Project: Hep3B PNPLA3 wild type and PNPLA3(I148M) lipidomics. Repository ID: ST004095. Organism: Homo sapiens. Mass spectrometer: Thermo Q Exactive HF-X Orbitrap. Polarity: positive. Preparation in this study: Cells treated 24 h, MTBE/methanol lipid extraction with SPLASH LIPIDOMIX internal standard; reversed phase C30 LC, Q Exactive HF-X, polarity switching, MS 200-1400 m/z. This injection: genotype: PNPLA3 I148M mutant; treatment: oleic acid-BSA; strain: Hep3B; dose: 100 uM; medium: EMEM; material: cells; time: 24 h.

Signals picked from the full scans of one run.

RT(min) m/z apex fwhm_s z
11.93 803.5795 2.7e6 10 1
11.93 1550.1177 1.8e6 8 1
11.93 632.5243 1.3e6 13 -
11.93 1574.1063 1.0e6 4 -
11.93 778.9023 9.8e5 16 -
11.93 1524.0979 9.7e5 16 -
11.95 1519.1479 2.8e6 11 1
11.95 1532.0654 2.4e6 5 1
11.95 1576.1312 1.9e6 10 1
11.95 1557.1682 1.3e6 17 -
11.95 651.5342 1.3e6 10 -
11.95 808.6474 7.3e5 8 -
11.95 1583.1846 7.1e5 5 -
11.95 729.5897 7.0e5 11 -
11.96 625.5189 6.6e6 8 1
11.96 1534.0812 3.4e6 8 1
11.96 1512.0955 2.2e6 8 1
11.96 1539.1161 1.9e6 11 -
11.96 772.7788 7.3e5 6 -
11.98 889.5796 8.5e6 6 1
11.98 818.5684 2.9e6 11 1
11.98 563.5032 2.0e6 7 -
11.98 772.6676 1.8e6 14 -
11.98 911.5634 1.4e6 8 1
11.98 653.5498 1.2e6 9 -
11.98 1655.1117 1.1e6 3 1
11.98 644.4942 1.0e6 29 -
11.99 930.6063 2.1e6 5 1
11.99 1552.1295 1.8e6 14 1
11.99 814.6124 8.5e5 16 -
12.01 1541.1344 2.1e6 9 -
12.01 1515.1186 1.7e6 13 -
12.01 1578.1449 1.6e6 10 1
12.01 1560.0978 1.4e6 7 1
12.01 1558.0830 9.3e5 8 -
12.01 652.5379 7.2e5 10 -
12.02 1536.0967 3.7e6 6 1
12.02 302.7933 7.0e5 16 -
12.04 627.5345 7.3e6 9 1
12.04 790.5351 5.2e6 9 1
12.04 1564.1232 9.4e5 16 -
12.04 1543.1440 9.0e5 6 -
12.04 850.5601 6.7e5 13 -
12.04 731.5034 6.6e5 5 -
12.05 822.6006 6.8e6 19 1
12.05 1540.1296 2.4e6 12 -
12.05 1498.0839 1.4e6 10 1
12.05 772.6511 1.3e6 12 -
12.05 600.4680 1.0e6 56 -
12.05 752.5201 7.9e5 9 -
12.05 848.6180 7.6e5 21 -
12.06 589.5189 3.0e6 9 1
12.06 713.6556 2.7e6 10 -
12.06 1526.1121 1.4e6 10 -
12.06 658.5097 1.4e6 35 -
12.06 512.4156 8.1e5 46 -
12.08 692.5587 5.1e6 21 1
12.08 1522.0827 1.5e6 9 1
12.08 527.4346 7.6e5 25 -
12.09 685.2033 9.3e5 15 -
12.09 699.6033 9.3e5 32 -
12.09 1501.1010 8.6e5 12 1
12.09 1313.1078 8.4e5 8 1
12.09 583.5117 6.9e5 13 -
12.09 730.6826 6.1e5 10 -
12.11 716.5582 8.3e6 21 1
12.11 776.5169 1.6e6 3 -
12.11 687.6313 1.2e6 25 -
12.11 1332.0796 1.2e6 6 1
12.11 1306.0641 1.0e6 9 1
12.11 246.1011 9.4e5 34 -
12.11 1508.0685 8.7e5 5 1
12.12 264.2684 6.0e6 7 1
12.12 502.4980 4.6e6 7 1
12.12 613.5189 4.1e6 8 1
12.12 582.5565 3.6e6 8 1
12.12 1076.0321 3.0e6 6 1
12.12 576.4752 2.9e6 9 1
12.12 1124.9768 2.2e6 10 1
12.12 668.6173 1.3e6 23 -
12.12 282.2790 1.2e6 9 -
12.12 1635.5240 9.0e5 3 1
12.12 639.5344 8.0e5 8 -
12.12 1370.0942 7.5e5 9 1
12.14 1292.0481 6.6e5 6 1
12.15 890.6571 1.4e6 8 1
12.15 1078.7238 1.3e6 8 -
12.15 227.0701 1.0e6 49 -
12.15 565.5188 9.2e5 8 -
12.15 674.5107 8.3e5 17 -
12.15 693.6869 7.3e5 8 1
12.15 723.5109 6.5e5 17 -
12.17 777.5493 2.0e6 11 -
12.17 214.4717 1.1e6 10 -
12.17 865.5769 6.7e5 5 -
12.18 841.5777 8.9e5 11 -
12.19 482.4050 1.2e6 47 -
12.19 767.6264 6.2e5 15 -
12.21 776.5451 4.1e6 13 -
12.21 918.6063 3.0e6 5 1
12.21 658.5404 2.5e6 8 1
12.21 641.5498 2.1e6 6 1
12.21 663.4944 1.4e6 7 1
12.21 702.6513 1.3e6 24 -
12.21 582.5093 1.2e6 21 -
12.21 901.5795 1.0e6 5 -
12.21 864.5738 9.9e5 10 -
12.21 311.2577 8.6e5 8 -
12.21 887.6349 8.5e5 10 -
12.22 802.5619 6.6e5 12 -
12.22 679.4690 6.3e5 8 -
12.24 838.5588 5.8e6 11 1
12.24 667.6136 1.6e6 25 -
12.24 571.4606 6.6e5 24 -
12.25 713.6554 2.8e6 9 1
12.25 665.6551 2.1e6 24 -
12.25 886.6319 1.4e6 14 -
12.25 719.6082 1.2e6 12 1
12.25 540.4469 1.1e6 47 -
12.25 772.6494 1.1e6 5 -
12.25 496.4205 8.7e5 51 -
12.25 672.5251 8.3e5 35 -
12.25 561.4488 8.2e5 6 1
12.25 778.5471 7.1e5 8 -
12.25 666.6017 6.9e5 11 -
12.27 723.6015 2.0e6 22 1
12.27 526.4313 1.8e6 24 -
12.27 657.5927 1.0e6 27 -
12.28 844.5844 2.4e6 8 1
12.28 614.4837 2.1e6 21 -
12.28 613.4800 1.1e6 7 -
12.28 707.6051 1.1e6 23 1
12.28 833.6526 8.6e5 11 1
12.28 438.3787 7.4e5 23 -
12.30 685.6239 8.0e6 31 1
12.30 591.5346 2.8e6 14 1
12.30 703.6253 2.3e6 29 1
12.30 745.6560 2.1e6 13 -
12.30 742.5740 2.0e6 20 1
12.30 665.5981 1.6e6 22 -
12.30 729.6609 1.2e6 14 -
12.30 702.5360 1.2e6 28 -
12.30 718.6456 1.1e6 21 -
12.30 556.4418 1.0e6 33 -
12.30 666.6586 9.8e5 53 1
12.30 629.4547 6.3e5 7 -
12.30 707.4902 6.2e5 11 -
12.31 681.6503 5.4e6 26 1
12.31 570.4575 1.9e6 35 -
12.31 820.5793 1.8e6 11 -
12.31 683.6085 1.6e6 19 1
12.31 587.4643 1.6e6 14 1
12.31 274.2738 1.5e6 20 -
12.31 584.4732 1.1e6 36 -
12.31 628.4992 8.9e5 20 -
12.31 608.5244 8.4e5 10 -
12.31 688.5205 7.7e5 29 -
12.31 603.4383 7.0e5 13 -
12.31 791.5724 6.6e5 18 -
12.31 700.5273 6.6e5 12 -
12.33 790.5746 7.8e5 7 -
12.33 615.4871 7.5e5 22 -
12.34 832.5828 6.2e6 33 1
12.34 577.5188 2.0e6 12 1
12.34 313.3210 6.5e5 20 -
12.34 637.4803 6.4e5 5 -
12.36 821.5846 8.6e5 11 -
12.37 882.5987 1.8e6 4 1
12.37 586.5167 1.7e6 8 1
12.39 856.5822 3.5e6 3 1
12.39 546.5244 3.3e6 8 1
12.39 858.5975 3.2e6 6 1
12.39 744.5893 3.1e6 8 -
12.39 780.5893 1.4e6 4 1
12.39 632.5247 1.2e6 5 -
12.40 564.5348 4.4e6 6 1
12.40 757.6203 3.7e6 6 -
12.40 772.5252 2.5e6 4 -
12.40 820.6222 1.8e6 3 1
12.40 778.6069 1.1e6 3 -
12.40 601.5186 8.9e5 5 -
12.41 1465.1676 3.2e6 4 1
12.41 758.6229 2.9e6 7 -
12.41 728.7825 2.6e6 10 -
12.41 740.4254 2.6e6 9 -
12.41 932.6213 2.5e6 5 -
12.41 1544.1570 2.2e6 8 1
12.41 1568.1595 2.0e6 3 1
12.41 655.5655 1.5e6 5 -
12.43 734.9239 1.9e6 5 -
12.43 1517.1317 1.8e6 6 -
12.43 1506.1433 1.7e6 4 -
12.43 1502.1162 1.6e6 6 1
12.43 745.5939 1.6e6 7 -
12.43 603.5341 1.5e6 10 -
12.43 798.5392 1.5e6 5 -
12.44 658.5404 1.5e6 10 -
12.44 1594.1769 1.4e6 4 1
12.46 718.5392 1.6e6 10 -
12.47 214.4702 4.6e6 8 -
12.47 1528.1304 2.7e6 12 1
12.47 1901.4542 2.5e6 8 -
12.47 1491.1847 2.3e6 4 -
12.47 1887.4479 1.9e6 4 1
12.49 771.5744 3.1e6 7 2
12.49 1531.6525 2.8e6 7 -
12.49 1543.1452 1.9e6 9 -
12.50 760.4562 6.7e6 10 1
12.50 1900.4549 3.8e6 5 2
12.50 906.6057 3.6e6 6 -
12.50 629.5501 2.9e6 5 -
12.50 1901.9576 2.5e6 5 -
12.52 1151.8649 2.4e6 6 -
12.53 755.4765 6.6e6 8 -
12.53 767.7739 6.2e6 9 -
12.53 760.2008 5.8e6 16 1
12.54 760.9667 5.3e6 9 -
12.54 760.1848 5.0e6 11 -
12.54 302.7929 2.2e6 23 -
12.54 756.4708 1.6e6 5 -
12.56 214.4674 5.5e6 5 -
12.56 1913.9624 3.1e6 8 -
12.56 1913.4560 2.8e6 5 1
12.56 1545.1606 1.7e6 9 -
12.57 651.5351 4.5e6 5 -
12.57 766.7138 1.8e6 4 -
12.62 1164.8707 2.1e6 9 -
12.62 1548.3017 1.9e6 4 -
12.63 692.5229 6.2e6 8 1
12.63 1927.4758 3.0e6 3 -
12.63 1558.1663 2.4e6 3 -
12.64 214.4699 4.5e6 23 -
12.64 787.7131 3.5e6 13 -
12.64 1177.8811 2.3e6 7 -
12.64 786.2171 1.7e6 10 -
12.64 551.5043 1.3e6 5 -
12.66 787.0035 3.6e6 19 -
12.66 786.1771 2.6e6 17 -
12.66 910.6451 1.8e6 8 1
12.67 780.1849 7.0e6 14 -
12.67 786.4904 5.9e6 11 2
12.67 840.5738 3.8e6 10 1
12.67 781.1774 3.6e6 14 -
12.67 794.1104 3.6e6 13 -
12.69 793.0951 6.9e6 14 -
12.69 631.5660 2.5e6 5 -
12.70 786.1943 3.7e6 19 -
12.70 1481.1243 2.1e6 8 -
12.70 798.0932 2.0e6 9 -
12.70 908.6245 2.0e6 5 -
12.72 1576.2065 4.1e6 12 -
12.72 787.0208 3.1e6 16 1
12.72 1570.1742 1.9e6 18 1
12.72 706.5383 1.3e6 10 -
12.73 882.6073 8.0e6 6 1
12.75 865.5790 3.0e6 6 -
12.75 740.5198 2.9e6 9 -
12.75 757.5578 2.4e6 10 -
12.75 787.4693 2.1e6 6 -
12.76 1436.0701 6.8e6 7 1
12.76 834.6003 1.5e6 5 -
12.79 756.5529 2.1e6 17 -
12.80 786.7343 3.3e6 8 -
12.80 1596.1928 2.8e6 16 1
12.82 1889.4181 1.6e6 6 -
12.82 732.6107 1.5e6 10 -
12.83 839.6244 2.2e6 9 -
12.83 1487.9884 1.5e6 5 -
12.83 1510.0858 1.5e6 9 -
12.85 764.5422 3.3e6 10 1
12.85 750.5304 2.8e6 5 -
12.85 738.6492 2.5e6 9 -
12.85 606.5447 1.8e6 5 -
12.85 773.5883 1.8e6 14 -
12.85 1868.3886 1.2e6 5 2
12.86 744.9321 1.9e6 7 -
12.88 1860.8739 2.8e6 3 -
12.88 1860.3759 2.6e6 3 1
12.88 1881.3946 1.8e6 3 2
12.88 1511.0880 1.8e6 5 -
12.88 308.2945 1.7e6 7 -
12.92 1540.1178 4.7e6 11 1
12.92 866.5896 1.7e6 7 -
12.92 800.6150 1.5e6 4 -
12.92 737.5794 1.4e6 23 -
12.93 653.5494 3.9e6 6 -
12.93 1000.8996 1.9e6 18 -
12.93 580.5383 9.7e5 6 -
12.95 1562.1155 7.6e6 11 1
12.95 1909.3787 1.9e6 5 -
12.95 1535.0964 1.8e6 7 -
12.95 1005.8554 1.5e6 8 1
12.95 341.3047 1.1e6 13 -
12.95 1605.1673 9.0e5 8 -
12.96 1579.1525 2.7e6 9 1
12.96 1516.1149 2.2e6 11 1
12.96 1502.1159 1.7e6 7 1
12.96 1930.4061 1.6e6 9 -
12.96 1917.3958 1.4e6 5 2
12.98 762.3655 4.4e6 9 -
12.98 1929.8935 1.8e6 6 -
12.98 806.5052 1.5e6 8 -
12.99 579.5346 3.4e6 8 -
12.99 1919.8792 3.2e6 4 2
12.99 964.9080 2.8e6 10 1
12.99 1931.3776 1.8e6 4 -
12.99 1931.8768 1.5e6 6 -
12.99 852.5072 1.0e6 9 -
13.00 1558.0958 6.0e6 8 1
13.00 768.1592 1.9e6 8 -
13.00 768.7080 1.6e6 8 -
13.02 774.8173 4.2e6 9 -
13.02 775.8333 2.0e6 9 -
13.02 763.3553 2.0e6 10 -
13.02 1545.1121 1.5e6 10 -
13.02 552.5351 1.5e6 6 -
13.03 820.5832 6.4e6 9 1
13.03 963.9047 3.6e6 12 -
13.03 1578.1490 2.5e6 11 -
13.03 1486.0823 2.4e6 12 1
13.03 534.5241 1.3e6 8 -
13.03 1588.1321 1.2e6 7 1
13.05 1564.1222 4.5e6 12 1
13.05 577.5193 3.6e6 7 -
13.05 631.5654 1.8e6 15 -
13.06 754.4893 1.9e6 14 -
13.06 654.5528 1.8e6 16 -
13.06 540.5347 1.5e6 6 -
13.06 794.1059 1.4e6 14 -
13.06 1550.1219 1.1e6 10 -
13.06 787.0159 8.0e5 19 -
13.08 766.7534 1.8e6 14 -
13.08 537.5350 1.5e6 8 -
13.08 781.1804 1.3e6 8 -
13.08 1576.1393 1.1e6 10 1
13.08 767.7715 1.0e6 5 -
13.09 733.6213 7.7e6 14 1
13.09 667.5293 3.6e6 9 1
13.09 760.5037 2.4e6 25 -
13.09 787.5185 2.1e6 20 -
13.09 787.6721 1.6e6 21 -
13.09 1582.1684 1.4e6 9 -
13.09 1585.1218 1.3e6 13 -
13.09 641.5138 1.1e6 10 -
13.09 1283.8189 1.1e6 6 -
13.09 663.4962 8.4e5 6 -
13.11 658.5401 7.6e6 10 1
13.11 816.5763 6.1e6 25 1
13.11 777.5641 3.5e6 8 1
13.11 866.5894 2.3e6 10 1
13.11 832.5822 2.1e6 23 1
13.11 799.5451 2.0e6 9 -
13.11 385.2733 1.2e6 9 -
13.11 732.5880 8.3e5 14 -
13.11 783.6373 8.2e5 17 -
13.12 339.2891 3.9e6 10 -
13.12 1475.1053 1.6e6 8 -
13.12 828.5743 1.0e6 4 -
13.12 786.7349 9.9e5 18 -
13.12 721.5493 7.6e5 7 -
13.14 689.5112 3.8e6 9 1
13.14 705.4848 2.6e6 8 1
13.14 787.5353 1.5e6 17 -
13.14 1449.0898 1.5e6 6 1
13.14 786.4902 1.3e6 14 -
13.14 858.5965 9.4e5 6 -
13.15 761.5082 1.1e6 10 -
13.15 551.6319 9.1e5 11 -
13.15 800.5453 8.1e5 11 -
13.15 782.6064 7.0e5 10 -
13.16 815.6252 2.4e6 30 -
13.16 1476.1067 1.7e6 9 -
13.16 1478.1139 9.4e5 11 -
13.16 780.5544 8.4e5 9 -
13.16 630.5536 6.7e5 7 -
13.16 804.5757 6.3e5 17 -
13.18 824.5565 3.3e6 21 1
13.18 804.6213 1.1e6 24 -
13.18 798.0927 9.7e5 3 -
13.18 1001.9056 8.3e5 29 -
13.18 1560.1967 6.1e5 10 -
13.19 550.6286 2.8e6 10 -
13.19 753.5497 2.1e6 7 1
13.19 831.6400 1.4e6 21 -
13.19 795.6080 1.2e6 18 -
13.19 1522.1706 1.1e6 14 -
13.21 754.6166 1.9e6 59 -
13.21 1506.1389 1.5e6 7 1
13.21 282.2789 1.4e6 12 -
13.21 1515.1173 1.1e6 8 -
13.21 551.5032 1.0e6 8 -
13.21 1335.8526 1.0e6 5 1
13.21 738.6488 7.1e5 13 -
13.21 452.3945 6.8e5 10 -
13.22 766.5356 5.9e6 10 1
13.22 1488.1003 3.1e6 7 1
13.22 809.6504 2.9e6 16 1
13.22 1532.1545 2.3e6 10 1
13.22 566.5504 1.7e6 7 1
13.22 828.5068 6.3e5 9 -
